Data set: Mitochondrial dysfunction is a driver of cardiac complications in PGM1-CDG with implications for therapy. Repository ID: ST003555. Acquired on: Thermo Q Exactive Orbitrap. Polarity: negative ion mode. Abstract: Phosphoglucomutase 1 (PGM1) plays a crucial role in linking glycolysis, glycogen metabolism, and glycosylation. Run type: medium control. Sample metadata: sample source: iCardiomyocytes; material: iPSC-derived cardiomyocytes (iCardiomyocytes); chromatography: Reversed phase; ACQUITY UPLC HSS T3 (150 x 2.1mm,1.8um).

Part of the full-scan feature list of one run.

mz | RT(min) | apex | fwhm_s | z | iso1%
330.228 | 29.89 | 8.0e5 | 14 | 1 | 22
247.170 | 29.89 | 5.1e5 | 10 | - | -
511.376 | 29.89 | 4.7e5 | 13 | - | -
400.306 | 29.90 | 5.1e6 | 11 | - | -
475.354 | 29.90 | 4.0e5 | 33 | - | -
141.017 | 29.91 | 9.0e6 | 48 | - | -
429.333 | 29.91 | 1.7e6 | 10 | 1 | 24
347.269 | 29.91 | 6.6e5 | 12 | - | -
653.301 | 29.91 | 5.7e5 | 8 | 1 | 37
461.152 | 29.91 | 3.5e6 | 61 | - | -
407.291 | 29.91 | 1.1e6 | 13 | 1 | 21
401.130 | 29.92 | 1.6e6 | 62 | - | -
129.056 | 29.93 | 2.2e6 | 18 | - | -
453.333 | 29.93 | 2.1e6 | 12 | 1 | 25
227.213 | 29.93 | 7.3e5 | 14 | - | -
402.286 | 29.93 | 4.1e5 | 46 | - | -
213.074 | 29.93 | 3.8e5 | 7 | - | -
424.343 | 29.94 | 1.6e6 | 16 | 1 | 27
297.254 | 29.94 | 1.3e6 | 12 | 1 | 18
441.297 | 29.94 | 1.0e6 | 10 | 1 | 24
462.152 | 29.94 | 6.3e5 | 39 | - | -
463.149 | 29.94 | 4.5e5 | 56 | - | -
483.381 | 29.95 | 4.1e5 | 10 | - | -
433.307 | 29.96 | 1.9e6 | 10 | 1 | 27
484.412 | 29.96 | 4.7e5 | 12 | - | -
130.944 | 29.97 | 1.1e7 | 4 | - | -
362.269 | 29.97 | 6.5e5 | 28 | 1 | 25
337.205 | 29.97 | 4.1e5 | 9 | - | -
397.307 | 29.98 | 2.4e6 | 13 | 1 | 26
337.285 | 29.98 | 1.3e6 | 15 | 1 | 21
335.270 | 29.98 | 1.1e6 | 16 | - | -
424.306 | 29.98 | 9.6e5 | 17 | 1 | 28
492.381 | 29.99 | 3.9e5 | 14 | - | -
371.291 | 30.00 | 2.4e6 | 10 | 1 | 20
550.459 | 30.02 | 1.1e6 | 9 | 1 | 40
391.332 | 30.04 | 4.2e5 | 20 | - | -
485.360 | 30.06 | 1.1e6 | 16 | 1 | 26
130.944 | 30.07 | 1.0e7 | 6 | - | -
341.195 | 30.07 | 5.5e5 | 12 | - | -
264.160 | 30.07 | 3.8e5 | 13 | - | -
212.070 | 30.07 | 3.8e5 | 145 | - | -
339.199 | 30.08 | 1.3e7 | 12 | - | -
505.302 | 30.08 | 1.9e6 | 10 | 1 | 29
531.318 | 30.08 | 5.6e5 | 9 | - | -
483.344 | 30.09 | 1.3e6 | 22 | 1 | 32
413.338 | 30.09 | 1.3e6 | 14 | 1 | 29
437.108 | 30.09 | 4.0e5 | 34 | - | -
395.328 | 30.09 | 3.7e5 | 12 | - | -
380.280 | 30.10 | 1.1e7 | 9 | 1 | 24
376.270 | 30.10 | 2.7e6 | 14 | 1 | 33
320.259 | 30.10 | 8.9e5 | 10 | 1 | 24
192.139 | 30.10 | 8.3e5 | 12 | - | -
353.316 | 30.10 | 6.5e5 | 13 | - | -
356.235 | 30.10 | 5.7e5 | 8 | 1 | 33
500.371 | 30.11 | 5.2e5 | 18 | - | -
269.187 | 30.11 | 5.2e5 | 10 | - | -
212.070 | 30.11 | 3.7e5 | 13 | - | -
85.030 | 30.11 | 3.7e5 | 21 | - | -
368.280 | 30.12 | 1.2e6 | 15 | 1 | 24
212.070 | 30.12 | 3.8e5 | 14 | - | -
271.228 | 30.14 | 2.8e6 | 16 | 1 | 16
467.349 | 30.14 | 1.2e6 | 55 | - | -
301.059 | 30.14 | 3.8e5 | 40 | - | -
213.074 | 30.14 | 3.8e5 | 7 | - | -
512.444 | 30.14 | 3.7e5 | 18 | - | -
340.202 | 30.15 | 2.8e6 | 12 | - | -
272.223 | 30.15 | 2.6e6 | 9 | 1 | 15
653.301 | 30.15 | 6.4e5 | 9 | 1 | 43
484.376 | 30.15 | 6.1e5 | 12 | - | -
299.233 | 30.16 | 4.1e6 | 10 | 1 | 18
500.407 | 30.16 | 3.8e5 | 10 | - | -
424.354 | 30.17 | 4.0e5 | 14 | - | -
440.386 | 30.17 | 3.8e5 | 10 | - | -
369.275 | 30.18 | 1.9e6 | 14 | 1 | 22
429.297 | 30.18 | 1.2e6 | 13 | 1 | 23
342.264 | 30.18 | 1.1e6 | 11 | 1 | 24
455.328 | 30.18 | 6.9e5 | 11 | - | -
459.344 | 30.18 | 3.7e5 | 11 | - | -
250.343 | 30.20 | 4.3e6 | 8 | 1 | 15
299.258 | 30.20 | 1.2e6 | 16 | 1 | 23
249.336 | 30.20 | 9.2e5 | 13 | - | -
225.186 | 30.20 | 6.7e5 | 20 | - | -
234.186 | 30.20 | 4.4e5 | 12 | - | -
465.406 | 30.20 | 4.4e5 | 13 | - | -
405.287 | 30.21 | 2.2e6 | 9 | 1 | 20
449.338 | 30.21 | 4.7e5 | 18 | - | -
476.386 | 30.21 | 4.2e5 | 12 | - | -
238.343 | 30.22 | 3.6e6 | 4 | 1 | 14
376.262 | 30.22 | 1.1e6 | 9 | 1 | 20
237.336 | 30.22 | 9.2e5 | 10 | - | -
386.290 | 30.22 | 8.8e5 | 12 | 1 | 24
130.944 | 30.23 | 1.1e7 | 5 | - | -
283.239 | 30.23 | 4.4e6 | 14 | 1 | 17
142.124 | 30.23 | 4.0e6 | 13 | 1 | 9
197.155 | 30.23 | 2.1e6 | 9 | 1 | 13
481.329 | 30.23 | 1.1e6 | 13 | 1 | 31
405.311 | 30.23 | 5.9e5 | 13 | - | -
340.285 | 30.23 | 5.7e5 | 9 | - | -
365.280 | 30.24 | 1.9e6 | 12 | 1 | 23
479.386 | 30.24 | 3.9e5 | 18 | - | -
346.259 | 30.24 | 3.6e5 | 23 | - | -
393.312 | 30.25 | 2.0e6 | 13 | 1 | 26
417.210 | 30.25 | 1.1e6 | 13 | - | -
441.370 | 30.25 | 7.6e5 | 16 | - | -
493.328 | 30.26 | 6.6e5 | 12 | - | -
388.285 | 30.26 | 6.1e5 | 9 | - | -
442.292 | 30.28 | 6.0e5 | 9 | - | -
382.270 | 30.28 | 4.4e5 | 10 | - | -
290.176 | 30.28 | 3.9e5 | 9 | - | -
212.080 | 30.28 | 3.8e5 | 3 | - | -
411.286 | 30.29 | 8.7e5 | 14 | 1 | 28
487.354 | 30.29 | 5.6e5 | 25 | 1 | 33
284.223 | 30.31 | 6.5e6 | 10 | 1 | 16
319.227 | 30.31 | 1.4e6 | 11 | 1 | 22
345.194 | 30.31 | 6.9e5 | 9 | - | -
212.070 | 30.31 | 3.9e5 | 17 | - | -
431.313 | 30.32 | 1.4e6 | 12 | 1 | 21
384.254 | 30.32 | 4.7e5 | 13 | - | -
85.029 | 30.32 | 3.9e5 | 6 | - | -
341.280 | 30.32 | 3.8e5 | 36 | - | -
416.301 | 30.33 | 2.0e6 | 20 | - | -
213.186 | 30.33 | 8.3e5 | 22 | - | -
406.296 | 30.34 | 6.0e5 | 19 | - | -
407.300 | 30.34 | 3.6e5 | 49 | - | -
114.092 | 30.35 | 2.4e6 | 20 | 1 | 7
351.253 | 30.35 | 6.2e5 | 8 | - | -
428.349 | 30.36 | 4.2e6 | 10 | 1 | 27
368.328 | 30.36 | 2.1e6 | 10 | 1 | 22
391.274 | 30.36 | 1.2e6 | 24 | 1 | 17
196.171 | 30.38 | 2.3e6 | 15 | 1 | 14
468.381 | 30.40 | 6.9e5 | 10 | - | -
481.401 | 30.40 | 6.7e5 | 17 | 1 | 30
408.359 | 30.40 | 6.1e5 | 12 | 1 | 26
426.370 | 30.40 | 5.9e5 | 38 | 1 | 34
213.074 | 30.40 | 4.3e5 | 9 | - | -
212.071 | 30.40 | 3.9e5 | 2 | - | -
354.264 | 30.42 | 6.2e6 | 11 | 1 | 21
417.333 | 30.42 | 1.2e6 | 17 | 1 | 23
381.275 | 30.42 | 5.2e5 | 15 | - | -
497.323 | 30.42 | 3.8e5 | 11 | - | -
397.307 | 30.43 | 1.2e6 | 22 | 1 | 26
686.539 | 30.43 | 4.3e5 | 12 | 1 | 45
299.270 | 30.43 | 4.1e5 | 17 | - | -
417.305 | 30.44 | 4.6e5 | 21 | - | -
415.354 | 30.44 | 1.2e6 | 27 | 1 | 23
564.475 | 30.45 | 4.0e5 | 14 | - | -
158.119 | 30.46 | 1.3e7 | 38 | 1 | 9
401.302 | 30.46 | 1.3e6 | 57 | - | -
212.080 | 30.46 | 3.7e5 | 4 | - | -
471.380 | 30.47 | 6.4e5 | 25 | 1 | 28
393.270 | 30.47 | 3.8e5 | 20 | - | -
471.344 | 30.47 | 3.8e5 | 19 | - | -
415.317 | 30.48 | 1.3e7 | 23 | 1 | 24
427.318 | 30.48 | 5.3e6 | 14 | 1 | 25
403.273 | 30.48 | 8.3e5 | 14 | - | -
227.213 | 30.49 | 7.0e6 | 14 | 1 | 13
496.412 | 30.49 | 2.5e6 | 14 | - | -
304.228 | 30.49 | 1.2e6 | 16 | 1 | 22
512.407 | 30.49 | 4.8e5 | 12 | 1 | 32
366.312 | 30.49 | 4.6e5 | 13 | - | -
139.076 | 30.50 | 1.2e6 | 16 | - | -
497.416 | 30.52 | 8.3e5 | 14 | - | -
240.233 | 30.53 | 8.2e5 | 11 | - | -
413.374 | 30.54 | 4.9e6 | 12 | 1 | 23
248.202 | 30.54 | 2.5e6 | 10 | 1 | 17
212.080 | 30.54 | 3.9e5 | 20 | - | -
335.270 | 30.55 | 9.8e5 | 12 | 1 | 25
425.338 | 30.55 | 7.6e5 | 32 | - | -
334.238 | 30.55 | 4.7e5 | 16 | - | -
251.201 | 30.56 | 2.8e6 | 10 | 1 | 17
463.317 | 30.56 | 1.5e6 | 13 | - | -
272.223 | 30.56 | 1.1e6 | 10 | 1 | 15
225.197 | 30.56 | 3.8e5 | 14 | - | -
403.296 | 30.57 | 8.4e5 | 13 | 1 | 28
434.302 | 30.57 | 6.2e5 | 16 | 1 | 28
374.281 | 30.58 | 4.2e5 | 14 | - | -
123.012 | 30.59 | 6.3e5 | 55 | - | -
340.285 | 30.59 | 4.8e5 | 14 | - | -
464.321 | 30.59 | 4.5e5 | 11 | - | -
501.355 | 30.61 | 8.8e5 | 15 | - | -
486.428 | 30.61 | 5.0e5 | 16 | - | -
527.463 | 30.61 | 4.0e5 | 18 | - | -
373.270 | 30.61 | 3.8e5 | 8 | - | -
470.368 | 30.62 | 4.6e5 | 17 | - | -
254.371 | 30.63 | 3.1e6 | 5 | - | -
421.307 | 30.64 | 2.3e6 | 13 | 1 | 27
409.343 | 30.64 | 8.1e5 | 32 | - | -
486.391 | 30.64 | 7.0e5 | 37 | - | -
108.996 | 30.65 | 1.4e6 | 124 | - | -
332.270 | 30.65 | 9.5e5 | 56 | - | -
323.153 | 30.65 | 8.1e5 | 51 | - | -
234.976 | 30.65 | 6.0e5 | 43 | - | -
526.459 | 30.66 | 1.2e6 | 17 | - | -
423.359 | 30.66 | 6.9e5 | 10 | 1 | 29
500.407 | 30.66 | 4.4e5 | 13 | - | -
354.283 | 30.66 | 3.8e5 | 8 | - | -
213.186 | 30.68 | 5.5e5 | 9 | - | -
378.337 | 30.69 | 4.6e6 | 8 | 1 | 24
172.098 | 30.69 | 3.0e6 | 14 | 1 | 9
424.343 | 30.69 | 6.7e5 | 10 | 1 | 29
338.269 | 30.70 | 1.0e6 | 9 | 1 | 22
452.338 | 30.70 | 3.7e5 | 15 | - | -
252.358 | 30.70 | 5.5e6 | 2 | - | -
212.165 | 30.70 | 2.1e6 | 16 | 1 | 13
369.275 | 30.70 | 1.5e6 | 13 | - | -
212.072 | 30.72 | 8.6e5 | 3 | - | -
499.339 | 30.74 | 7.5e5 | 7 | 1 | 30
403.317 | 30.75 | 7.1e5 | 44 | - | -
373.306 | 30.75 | 4.3e5 | 13 | - | -
475.168 | 30.75 | 4.0e5 | 43 | - | -
130.944 | 30.76 | 1.4e7 | 25 | - | -
428.394 | 30.76 | 4.5e6 | 11 | 1 | 14
489.277 | 30.76 | 1.5e6 | 9 | - | -
401.338 | 30.76 | 1.2e6 | 15 | 1 | 24
125.097 | 30.76 | 4.7e5 | 12 | - | -
483.380 | 30.77 | 2.5e6 | 14 | - | -
432.384 | 30.77 | 9.9e5 | 18 | - | -
414.314 | 30.77 | 8.1e5 | 14 | - | -
85.030 | 30.77 | 4.5e5 | 26 | - | -
530.370 | 30.78 | 7.5e5 | 13 | - | -
596.696 | 30.78 | 6.3e5 | 10 | - | -
554.454 | 30.78 | 4.0e5 | 12 | - | -
678.737 | 30.79 | 1.8e6 | 5 | 1 | 39
433.388 | 30.79 | 4.9e5 | 14 | - | -
594.680 | 30.79 | 4.0e5 | 15 | - | -
280.158 | 30.79 | 3.6e5 | 4 | - | -
633.716 | 30.80 | 4.9e6 | 9 | 1 | 42
632.710 | 30.80 | 1.5e6 | 7 | - | -
253.821 | 30.80 | 1.0e6 | 6 | 2 | 53
254.923 | 30.80 | 8.7e5 | 7 | - | -
484.384 | 30.80 | 8.3e5 | 11 | - | -
578.532 | 30.80 | 7.8e5 | 13 | - | -
725.725 | 30.80 | 7.7e5 | 6 | - | -
483.539 | 30.80 | 5.5e5 | 12 | - | -
468.380 | 30.80 | 5.2e5 | 14 | - | -
873.748 | 30.80 | 4.3e5 | 12 | 1 | 60
749.809 | 30.80 | 4.2e5 | 6 | - | -
677.730 | 30.80 | 4.1e5 | 7 | - | -
393.294 | 30.80 | 3.9e5 | 13 | - | -
598.675 | 30.80 | 3.6e5 | 7 | - | -
413.496 | 30.81 | 4.5e6 | 14 | - | -
336.373 | 30.81 | 4.5e6 | 17 | 1 | 18
664.721 | 30.81 | 1.1e6 | 10 | 1 | 38
145.014 | 30.81 | 9.1e5 | 17 | - | -
773.679 | 30.81 | 8.0e5 | 10 | 1 | 51
290.347 | 30.81 | 7.7e5 | 11 | - | -
363.367 | 30.81 | 7.1e5 | 11 | - | -
663.737 | 30.81 | 5.7e5 | 9 | - | -
529.719 | 30.81 | 5.6e5 | 14 | - | -
593.648 | 30.81 | 4.8e5 | 9 | - | -
600.662 | 30.82 | 4.1e6 | 15 | - | -
610.675 | 30.82 | 2.3e6 | 10 | 1 | 41
364.373 | 30.82 | 2.3e6 | 13 | 1 | 18
759.663 | 30.82 | 1.6e6 | 12 | 1 | 51
110.976 | 30.82 | 1.4e6 | 199 | - | -
376.321 | 30.82 | 1.1e6 | 14 | - | -
893.647 | 30.82 | 1.0e6 | 9 | 1 | 42
239.060 | 30.82 | 1.0e6 | 11 | - | -
612.691 | 30.82 | 6.7e5 | 8 | - | -
152.035 | 30.82 | 6.2e5 | 319 | - | -
778.707 | 30.82 | 6.0e5 | 9 | - | -
271.228 | 30.82 | 4.7e5 | 9 | - | -
537.586 | 30.82 | 4.4e5 | 13 | - | -
445.320 | 30.82 | 4.2e5 | 13 | - | -
447.359 | 30.82 | 4.0e5 | 5 | - | -
602.668 | 30.82 | 3.8e5 | 12 | - | -
559.423 | 30.82 | 3.7e5 | 42 | - | -
777.700 | 30.82 | 3.6e5 | 2 | - | -
681.747 | 30.82 | 3.6e5 | 7 | - | -
254.377 | 30.83 | 9.4e6 | 11 | 1 | 16
313.385 | 30.83 | 7.7e6 | 12 | - | -
250.346 | 30.83 | 7.5e6 | 11 | - | -
506.731 | 30.83 | 7.4e6 | 8 | - | -
300.376 | 30.83 | 4.7e6 | 13 | 1 | 16
585.640 | 30.83 | 3.8e6 | 15 | - | -
287.368 | 30.83 | 2.8e6 | 12 | 1 | 20
505.725 | 30.83 | 2.6e6 | 9 | - | -
249.340 | 30.83 | 2.2e6 | 12 | - | -
531.731 | 30.83 | 2.1e6 | 14 | 1 | 42
700.731 | 30.83 | 1.5e6 | 15 | 1 | 67
530.725 | 30.83 | 1.4e6 | 13 | - | -
254.350 | 30.83 | 1.2e6 | 7 | - | -
299.370 | 30.83 | 1.2e6 | 13 | - | -
248.333 | 30.83 | 1.1e6 | 12 | - | -
698.295 | 30.83 | 6.5e5 | 17 | - | -
521.591 | 30.83 | 6.4e5 | 8 | - | -
467.453 | 30.83 | 6.4e5 | 5 | - | -
745.647 | 30.83 | 6.0e5 | 7 | - | -
608.660 | 30.83 | 6.0e5 | 9 | - | -
408.311 | 30.83 | 5.4e5 | 17 | - | -
349.351 | 30.83 | 5.2e5 | 13 | - | -
658.684 | 30.83 | 4.7e5 | 13 | - | -
370.278 | 30.83 | 4.7e5 | 11 | - | -
490.281 | 30.83 | 4.6e5 | 9 | - | -
726.728 | 30.83 | 3.6e5 | 5 | - | -
254.387 | 30.84 | 2.2e6 | 5 | - | -
312.379 | 30.84 | 2.0e6 | 6 | - | -
382.295 | 30.84 | 1.8e6 | 14 | - | -
577.654 | 30.84 | 1.7e6 | 9 | - | -
412.490 | 30.84 | 1.6e6 | 13 | - | -
254.264 | 30.84 | 1.4e6 | 5 | - | -
414.500 | 30.84 | 1.1e6 | 15 | - | -
584.633 | 30.84 | 9.2e5 | 14 | - | -
504.718 | 30.84 | 8.8e5 | 9 | - | -
576.647 | 30.84 | 7.7e5 | 6 | - | -
682.768 | 30.84 | 7.6e5 | 6 | - | -
694.695 | 30.84 | 6.1e5 | 8 | - | -
324.254 | 30.84 | 5.0e5 | 12 | - | -
503.711 | 30.84 | 4.9e5 | 3 | - | -
746.651 | 30.84 | 4.8e5 | 4 | - | -
459.335 | 30.84 | 4.7e5 | 9 | - | -
487.317 | 30.84 | 4.4e5 | 12 | - | -
564.475 | 30.84 | 3.8e5 | 14 | - | -
413.374 | 30.85 | 6.5e6 | 10 | 1 | 22
255.556 | 30.85 | 9.1e5 | 7 | - | -
609.669 | 30.85 | 6.1e5 | 7 | - | -
298.363 | 30.85 | 4.2e5 | 4 | - | -
249.336 | 30.85 | 3.7e5 | 4 | - | -
599.655 | 30.86 | 1.3e6 | 15 | - | -
350.358 | 30.86 | 1.2e6 | 15 | 1 | 28
254.391 | 30.86 | 8.0e5 | 13 | - | -
286.362 | 30.86 | 8.0e5 | 11 | - | -
699.725 | 30.86 | 6.9e5 | 14 | - | -
247.327 | 30.86 | 6.3e5 | 5 | - | -
508.762 | 30.86 | 4.1e5 | 10 | - | -
335.367 | 30.87 | 1.3e6 | 18 | - | -
286.238 | 30.87 | 5.8e5 | 19 | - | -
213.074 | 30.87 | 5.0e5 | 28 | - | -
172.966 | 30.87 | 4.3e5 | 342 | - | -
678.700 | 30.87 | 4.1e5 | 15 | - | -
369.240 | 30.87 | 4.1e5 | 29 | - | -
346.238 | 30.87 | 4.1e5 | 8 | - | -
383.255 | 30.87 | 3.8e5 | 15 | - | -
254.384 | 30.88 | 1.9e6 | 11 | - | -
254.388 | 30.88 | 1.5e6 | 7 | - | -
588.653 | 30.88 | 9.5e5 | 15 | - | -
252.364 | 30.88 | 7.7e5 | 13 | - | -
509.765 | 30.88 | 7.4e5 | 7 | - | -
240.233 | 30.88 | 6.8e5 | 10 | - | -
214.081 | 30.88 | 4.1e5 | 59 | - | -
250.343 | 30.88 | 4.0e5 | 13 | - | -
312.254 | 30.88 | 3.7e5 | 15 | - | -
253.372 | 30.89 | 3.5e6 | 8 | - | -
255.381 | 30.89 | 1.9e6 | 7 | - | -
253.373 | 30.89 | 1.4e6 | 7 | - | -
367.243 | 30.89 | 1.3e6 | 23 | - | -
255.383 | 30.89 | 8.1e5 | 7 | - | -
443.304 | 30.89 | 5.2e5 | 11 | - | -
383.299 | 30.89 | 4.7e5 | 14 | - | -
601.665 | 30.89 | 1.7e6 | 15 | - | -
254.414 | 30.89 | 8.0e5 | 6 | - | -
662.706 | 30.89 | 6.5e5 | 13 | - | -
227.201 | 30.90 | 4.8e6 | 12 | 1 | 16
254.264 | 30.90 | 9.8e5 | 7 | - | -
254.397 | 30.90 | 7.8e5 | 13 | - | -
648.727 | 30.90 | 6.9e5 | 9 | - | -
215.074 | 30.90 | 4.2e5 | 288 | - | -
254.380 | 30.91 | 4.1e6 | 8 | - | -
187.098 | 30.91 | 4.9e5 | 19 | - | -
482.580 | 30.91 | 4.8e5 | 7 | - | -
168.067 | 30.91 | 3.9e5 | 11 | - | -
147.030 | 30.91 | 3.7e5 | 13 | - | -
442.365 | 30.92 | 4.4e5 | 13 | - | -
406.296 | 30.92 | 4.0e5 | 11 | - | -
280.158 | 30.92 | 3.9e5 | 12 | - | -
254.378 | 30.93 | 1.2e7 | 8 | - | -
254.382 | 30.94 | 2.8e6 | 13 | 1 | 13
353.268 | 30.94 | 1.5e6 | 7 | - | -
254.923 | 30.94 | 6.4e5 | 5 | - | -
253.821 | 30.94 | 5.3e5 | 8 | - | -
130.944 | 30.95 | 1.3e7 | 17 | - | -
318.243 | 30.95 | 1.2e7 | 7 | 1 | 21
210.150 | 30.95 | 6.9e6 | 78 | - | -
100.934 | 30.95 | 5.8e6 | 238 | - | -
116.929 | 30.95 | 4.6e6 | 57 | - | -
650.518 | 30.95 | 5.8e5 | 9 | - | -
224.129 | 30.95 | 4.4e5 | 220 | - | -
455.421 | 30.96 | 6.8e5 | 6 | - | -
381.259 | 30.96 | 6.5e5 | 14 | - | -
573.623 | 30.96 | 5.9e5 | 7 | - | -
254.481 | 30.96 | 4.7e5 | 5 | - | -
240.124 | 30.96 | 3.7e5 | 20 | - | -
253.357 | 30.97 | 2.0e6 | 2 | - | -
643.675 | 30.98 | 1.0e6 | 6 | 1 | 46
558.420 | 31.00 | 8.1e5 | 119 | - | -
448.318 | 31.02 | 3.2e6 | 11 | 1 | 32
388.296 | 31.02 | 2.2e6 | 11 | 1 | 25
277.217 | 31.02 | 1.7e6 | 9 | 1 | 22
455.349 | 31.02 | 7.5e5 | 14 | 1 | 27
485.360 | 31.02 | 5.6e5 | 42 | - | -
469.401 | 31.03 | 4.9e5 | 10 | - | -
155.002 | 31.04 | 3.7e5 | 76 | - | -
393.294 | 31.05 | 3.7e5 | 16 | - | -
397.307 | 31.06 | 1.6e6 | 10 | 1 | 24
339.301 | 31.07 | 2.5e6 | 10 | 1 | 20
414.286 | 31.07 | 4.3e5 | 12 | - | -
384.178 | 31.08 | 4.6e5 | 17 | - | -
454.365 | 31.10 | 5.7e5 | 12 | 1 | 26
416.311 | 31.10 | 4.3e5 | 14 | - | -
299.258 | 31.10 | 4.2e5 | 11 | - | -
